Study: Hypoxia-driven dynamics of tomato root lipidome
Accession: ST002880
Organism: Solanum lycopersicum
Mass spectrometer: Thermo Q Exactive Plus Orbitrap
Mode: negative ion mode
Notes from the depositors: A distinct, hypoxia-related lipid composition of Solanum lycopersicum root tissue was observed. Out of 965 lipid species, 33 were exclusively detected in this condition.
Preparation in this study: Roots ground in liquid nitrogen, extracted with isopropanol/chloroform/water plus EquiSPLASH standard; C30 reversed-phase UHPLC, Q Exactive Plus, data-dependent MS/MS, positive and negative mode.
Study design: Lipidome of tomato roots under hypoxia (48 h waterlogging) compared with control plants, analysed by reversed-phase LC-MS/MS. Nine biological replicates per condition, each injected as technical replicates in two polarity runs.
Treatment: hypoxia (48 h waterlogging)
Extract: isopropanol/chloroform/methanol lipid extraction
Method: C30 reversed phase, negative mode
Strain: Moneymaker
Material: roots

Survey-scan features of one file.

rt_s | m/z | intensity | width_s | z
2305 | 235.9305 | 3.1e5 | 9 | -
2305 | 113.0233 | 2.5e5 | 13 | -
2305 | 114.9884 | 1.9e5 | 50 | -
2305 | 202.9389 | 1.9e5 | 38 | -
2305 | 328.9035 | 1.9e5 | 5 | -
2305 | 264.9342 | 1.7e5 | 6 | -
2305 | 452.9224 | 1.3e5 | 6 | -
2305 | 329.9012 | 1.1e5 | 8 | -
2305 | 127.0362 | 1.0e5 | 6 | -
2305 | 196.9460 | 9.9e4 | 5 | -
2305 | 397.8884 | 9.1e4 | 6 | -
2305 | 396.8906 | 8.6e4 | 5 | -
2305 | 157.0106 | 8.0e4 | 9 | -
2305 | 400.9091 | 5.9e4 | 6 | -
2305 | 115.9143 | 5.5e4 | 10 | -
2306 | 261.9138 | 3.1e5 | 6 | -
2306 | 260.9160 | 3.0e5 | 6 | -
2306 | 226.9620 | 1.5e5 | 8 | -
2306 | 262.9115 | 1.2e5 | 6 | -
2306 | 343.9947 | 9.8e4 | 8 | -
2306 | 116.9678 | 8.5e4 | 6 | -
2306 | 115.9592 | 8.4e4 | 15 | -
2306 | 144.9782 | 7.7e4 | 8 | -
2306 | 116.9307 | 7.6e4 | 8 | -
2306 | 128.9271 | 7.2e4 | 25 | -
2308 | 101.9322 | 3.7e5 | 27 | -
2308 | 131.9142 | 3.6e5 | 25 | -
2308 | 176.9121 | 1.5e5 | 17 | -
2308 | 161.9173 | 1.3e5 | 20 | -
2308 | 101.9225 | 1.2e5 | 16 | -
2310 | 100.9244 | 4.2e5 | 12 | 1
2310 | 156.9798 | 3.6e5 | 73 | -
2310 | 312.8360 | 3.3e5 | 8 | 1
2310 | 184.8887 | 1.6e5 | 25 | -
2310 | 189.8880 | 9.3e4 | 31 | -
2310 | 328.8308 | 8.7e4 | 6 | 1
2310 | 326.8878 | 8.7e4 | 5 | -
2310 | 328.8099 | 6.8e4 | 6 | -
2311 | 221.8781 | 3.9e5 | 24 | -
2311 | 117.9176 | 3.8e5 | 14 | -
2311 | 218.8772 | 3.5e5 | 24 | -
2311 | 330.8566 | 2.8e5 | 16 | 1
2311 | 228.9051 | 2.6e5 | 22 | -
2311 | 190.8874 | 2.3e5 | 25 | -
2311 | 242.9053 | 2.0e5 | 15 | -
2311 | 188.8868 | 1.7e5 | 22 | -
2311 | 275.8952 | 1.5e5 | 15 | -
2311 | 186.8870 | 1.2e5 | 19 | -
2311 | 116.9236 | 1.0e5 | 18 | -
2311 | 236.0823 | 9.9e4 | 21 | -
2311 | 115.8789 | 9.6e4 | 14 | -
2311 | 115.9149 | 8.0e4 | 14 | -
2311 | 144.8655 | 7.9e4 | 22 | -
2311 | 116.9313 | 7.3e4 | 19 | -
2311 | 116.8867 | 6.7e4 | 18 | -
2313 | 336.8552 | 4.7e5 | 16 | 1
2313 | 334.8542 | 3.4e5 | 15 | -
2313 | 333.8555 | 3.2e5 | 13 | -
2313 | 335.8556 | 2.2e5 | 13 | -
2313 | 134.9204 | 1.5e5 | 20 | -
2313 | 235.0844 | 1.1e5 | 18 | -
2313 | 260.8433 | 7.7e4 | 19 | -
2313 | 246.8232 | 7.1e4 | 11 | -
2314 | 202.8564 | 7.2e4 | 23 | -
2314 | 193.0375 | 6.4e4 | 47 | -
2315 | 144.9280 | 9.2e4 | 26 | -
2315 | 160.9779 | 6.6e4 | 26 | -
2316 | 130.9276 | 2.5e5 | 37 | -
2316 | 228.8531 | 1.5e5 | 25 | -
2316 | 351.9066 | 1.5e5 | 19 | 1
2317 | 100.9244 | 3.7e5 | 15 | -
2317 | 158.9227 | 5.4e4 | 25 | -
2319 | 115.9601 | 9.8e4 | 19 | 1
2319 | 362.8752 | 5.4e4 | 38 | -
2319 | 101.9226 | 1.1e5 | 46 | -
2319 | 148.9377 | 9.1e4 | 35 | -
2319 | 193.9303 | 8.6e4 | 13 | -
2320 | 115.9151 | 1.0e5 | 24 | -
2321 | 115.9590 | 8.6e4 | 7 | -
2323 | 116.9322 | 5.6e4 | 7 | -
2324 | 101.9399 | 9.3e4 | 42 | -
2327 | 147.9199 | 2.0e5 | 30 | -
2328 | 193.9304 | 7.6e4 | 27 | -
2328 | 117.9176 | 3.9e5 | 19 | -
2328 | 134.9205 | 1.1e5 | 3 | -
2328 | 115.8791 | 9.0e4 | 19 | -
2328 | 144.9280 | 8.4e4 | 11 | -
2329 | 144.8660 | 8.0e4 | 12 | -
2329 | 188.8868 | 7.3e4 | 2 | -
2330 | 144.9163 | 9.1e4 | 23 | -
2330 | 144.9172 | 8.1e4 | 8 | -
2330 | 116.9236 | 6.1e4 | 16 | -
2330 | 115.9152 | 1.0e5 | 27 | -
2332 | 131.9143 | 2.7e5 | 14 | -
2333 | 113.0230 | 6.5e4 | 5 | -
2336 | 115.9604 | 6.3e4 | 3 | -
2336 | 115.8798 | 6.2e4 | 5 | -
2339 | 142.9280 | 5.0e5 | 4 | -
2340 | 115.8786 | 7.3e4 | 5 | -
2341 | 115.9591 | 8.2e4 | 5 | 1
2341 | 100.9244 | 2.7e5 | 7 | -
2341 | 144.9792 | 6.9e4 | 7 | -
2342 | 115.9603 | 6.8e4 | 7 | -
2342 | 115.8795 | 6.7e4 | 3 | -
2344 | 144.9166 | 7.6e4 | 11 | 1
2345 | 115.8784 | 7.6e4 | 6 | -
2347 | 113.9249 | 4.4e5 | 3 | -
2348 | 117.9349 | 4.8e5 | 7 | -
2348 | 148.9377 | 8.5e4 | 5 | -
2350 | 117.9176 | 3.5e5 | 5 | -
2350 | 131.9143 | 2.2e5 | 5 | -
2351 | 115.9590 | 8.1e4 | 10 | -
2352 | 100.9244 | 2.6e5 | 3 | -
2352 | 134.9204 | 1.2e5 | 4 | -
2352 | 115.9155 | 8.3e4 | 9 | -
2352 | 144.9777 | 7.2e4 | 11 | -
2353 | 115.8792 | 8.5e4 | 3 | -
2353 | 144.8653 | 7.8e4 | 4 | -
2353 | 193.9304 | 7.2e4 | 5 | -
2354 | 131.9143 | 2.4e5 | 7 | -
2354 | 115.9151 | 9.8e4 | 17 | -
2354 | 148.9378 | 8.2e4 | 31 | -
2354 | 159.0651 | 6.8e4 | 16 | -
2354 | 144.9165 | 9.5e4 | 17 | -
2355 | 117.9176 | 3.5e5 | 5 | -
2355 | 115.8797 | 6.8e4 | 3 | -
2359 | 115.8781 | 7.4e4 | 5 | -
2359 | 144.8645 | 6.5e4 | 5 | -
2360 | 115.9150 | 9.5e4 | 8 | -
2360 | 117.9349 | 5.3e5 | 9 | -
2360 | 117.9176 | 3.5e5 | 3 | -
2360 | 130.9276 | 2.2e5 | 30 | -
2360 | 134.9204 | 1.3e5 | 10 | -
2360 | 115.9598 | 8.6e4 | 5 | -
2360 | 144.9269 | 7.8e4 | 5 | -
2360 | 144.9787 | 7.5e4 | 8 | -
2360 | 113.0229 | 7.1e4 | 8 | -
2361 | 131.9143 | 2.4e5 | 14 | -
2361 | 144.9168 | 8.7e4 | 11 | -
2362 | 101.9399 | 1.0e5 | 17 | -
2362 | 160.9780 | 6.2e4 | 45 | -
2363 | 144.9281 | 9.0e4 | 38 | -
2363 | 193.9304 | 7.5e4 | 11 | -
2363 | 190.9273 | 5.4e4 | 33 | -
2364 | 117.9176 | 3.8e5 | 7 | -
2364 | 144.9163 | 9.2e4 | 10 | -
2364 | 115.9151 | 8.9e4 | 10 | -
2365 | 115.8794 | 8.6e4 | 6 | -
2365 | 144.8663 | 7.4e4 | 6 | -
2366 | 151.9877 | 7.7e4 | 107 | -
2367 | 115.9601 | 8.0e4 | 5 | -
2367 | 144.9793 | 7.2e4 | 8 | -
2369 | 117.9176 | 3.8e5 | 4 | -
2369 | 100.9244 | 2.3e5 | 8 | -
2369 | 144.9772 | 6.4e4 | 4 | -
2370 | 144.9281 | 8.3e4 | 10 | -
2371 | 115.9152 | 8.6e4 | 9 | -
2374 | 134.9204 | 1.4e5 | 13 | -
2375 | 117.9350 | 4.6e5 | 3 | -
2376 | 193.9304 | 8.0e4 | 12 | -
2377 | 144.9279 | 9.1e4 | 19 | -
2377 | 115.8790 | 9.0e4 | 8 | -
2377 | 144.9163 | 8.7e4 | 13 | -
2377 | 144.8659 | 7.5e4 | 8 | -
2380 | 156.9798 | 2.8e5 | 5 | -
2380 | 130.9276 | 2.4e5 | 16 | -
2380 | 115.9151 | 9.7e4 | 12 | -
2381 | 115.9601 | 8.5e4 | 5 | -
2382 | 115.8798 | 6.7e4 | 4 | -
2382 | 144.9792 | 7.4e4 | 5 | -
2383 | 160.9171 | 3.5e5 | 2 | -
2383 | 100.9244 | 2.6e5 | 8 | -
2385 | 144.9779 | 7.4e4 | 4 | -
2385 | 113.0229 | 6.9e4 | 7 | -
2386 | 115.9592 | 8.3e4 | 5 | -
2386 | 144.9174 | 8.1e4 | 5 | -
2386 | 117.9176 | 4.1e5 | 31 | -
2387 | 115.9150 | 9.6e4 | 10 | -
2387 | 115.8790 | 9.0e4 | 5 | -
2387 | 118.9313 | 7.5e4 | 48 | -
2389 | 100.9244 | 2.2e5 | 3 | -
2391 | 117.9348 | 5.1e5 | 4 | -
2391 | 144.9281 | 9.2e4 | 12 | -
2393 | 193.9304 | 7.2e4 | 5 | -
2397 | 115.8795 | 7.7e4 | 2 | -
2397 | 144.9163 | 1.0e5 | 26 | -
2398 | 134.9204 | 1.4e5 | 30 | -
2398 | 115.9152 | 1.1e5 | 18 | -
2398 | 144.9165 | 1.0e5 | 18 | -
2398 | 115.8786 | 9.7e4 | 7 | -
2398 | 115.9153 | 9.5e4 | 9 | -
2398 | 144.8655 | 8.5e4 | 12 | -
2399 | 130.9276 | 2.6e5 | 18 | -
2406 | 115.9598 | 9.1e4 | 4 | -
2406 | 113.0230 | 7.8e4 | 4 | -
2407 | 193.9304 | 7.8e4 | 14 | -
2408 | 144.9281 | 9.3e4 | 11 | -
2408 | 117.9176 | 4.0e5 | 9 | -
2410 | 131.9143 | 2.4e5 | 20 | -
2410 | 118.9312 | 6.9e4 | 11 | -
